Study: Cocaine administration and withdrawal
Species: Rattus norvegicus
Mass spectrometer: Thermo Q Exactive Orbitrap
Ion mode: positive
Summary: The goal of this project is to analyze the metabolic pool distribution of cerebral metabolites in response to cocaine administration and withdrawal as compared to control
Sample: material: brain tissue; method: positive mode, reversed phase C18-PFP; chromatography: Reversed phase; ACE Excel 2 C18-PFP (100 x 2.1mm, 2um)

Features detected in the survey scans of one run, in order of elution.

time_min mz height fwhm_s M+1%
5.07 335.2 1.6e5 2 28
5.07 233.9 1.6e5 2 -
5.08 145.1 1.5e5 3 -
5.08 217.1 1.4e5 2 22
5.09 306.2 8.6e6 2 16
5.09 289.1 1.2e6 2 16
5.09 311.3 8.4e5 3 20
5.09 288.4 3.2e5 2 -
5.09 333.9 1.7e5 2 -
5.11 540.1 4.0e5 2 30
5.12 198.8 2.2e5 16 -
5.12 324.9 1.6e5 2 27
5.12 196.8 1.3e5 18 -
5.13 164.9 1.6e5 18 -
5.14 246.1 1.7e5 2 20
5.15 260.0 2.6e5 2 21
5.17 324.4 1.5e6 2 25
5.17 346.3 1.7e5 2 -
5.18 320.1 1.3e5 2 26
5.19 332.1 8.2e5 2 19
5.19 337.3 4.5e5 2 19
5.19 612.2 1.7e5 1 45
5.20 426.1 1.3e5 3 31
5.24 284.0 1.8e5 2 27
5.24 87.1 4.9e5 18 -
5.25 301.3 1.4e5 3 -
5.26 378.2 1.8e7 2 21
5.26 361.1 5.6e6 2 18
5.26 383.4 2.3e6 2 22
5.26 279.1 3.7e5 2 20
5.26 329.9 3.2e5 2 29
5.26 313.1 1.8e5 2 -
5.26 289.1 1.6e5 2 -
5.26 461.3 1.4e5 2 38
5.27 334.1 6.8e5 2 23
5.27 339.3 2.5e5 2 21
5.29 102.2 3.7e5 7 11
5.33 290.1 1.6e5 4 25
5.34 206.2 1.6e5 2 22
5.36 846.4 1.4e5 6 -
5.36 304.1 1.3e5 2 28
5.38 432.4 3.6e5 3 -
5.38 542.3 1.8e5 2 40
5.39 450.2 1.9e7 2 24
5.39 433.2 6.4e6 2 21
5.39 455.4 3.9e6 2 26
5.39 492.1 1.9e5 2 36
5.39 236.4 1.6e5 2 -
5.42 494.4 2.3e5 2 33
5.45 544.4 1.5e5 2 42
5.47 394.2 2.4e5 2 40
5.47 520.5 2.2e5 2 -
5.47 399.3 1.4e5 2 27
5.49 522.3 1.5e7 2 28
5.49 505.2 4.4e6 2 28
5.49 527.5 4.0e6 2 27
5.49 281.2 1.8e5 2 -
5.49 564.1 1.8e5 2 34
5.49 272.4 1.6e5 2 -
5.49 280.1 1.5e5 1 -
5.49 264.4 1.3e5 2 22
5.49 504.6 5.0e5 2 -
5.50 370.3 3.3e5 2 26
5.50 689.5 1.9e5 4 -
5.54 346.1 2.7e5 2 27
5.54 642.2 1.4e5 3 40
5.56 396.2 7.8e5 2 22
5.56 401.4 2.8e5 2 35
5.57 522.4 5.2e5 2 -
5.58 594.3 1.3e7 2 31
5.58 599.5 3.1e6 2 38
5.58 577.2 2.4e6 2 32
5.58 480.3 4.1e5 2 28
5.58 636.2 1.6e5 2 38
5.58 320.2 1.6e5 2 33
5.58 502.4 1.5e5 2 27
5.59 372.2 4.0e5 2 25
5.59 576.6 1.8e5 3 -
5.59 377.4 1.6e5 2 -
5.65 690.1 6.0e5 25 54
5.66 369.4 3.8e5 6 30
5.67 666.4 5.0e6 2 36
5.67 671.6 1.9e6 2 39
5.67 649.2 6.4e5 2 40
5.67 648.6 1.5e5 2 -
5.67 353.4 1.5e5 2 25
5.68 348.1 2.4e5 2 30
5.69 322.2 1.7e5 2 27
5.72 374.1 1.2e6 2 23
5.72 379.4 4.1e5 2 -
5.72 735.0 2.8e5 3 47
5.72 357.3 2.0e5 2 23
5.72 734.2 1.8e5 2 -
5.72 847.5 2.3e5 23 -
5.72 640.1 1.7e5 20 -
5.75 161.0 1.7e5 29 15
5.76 738.4 1.6e6 2 41
5.76 378.4 3.8e5 2 -
5.76 743.7 2.9e5 2 50
5.76 721.3 1.5e5 2 56
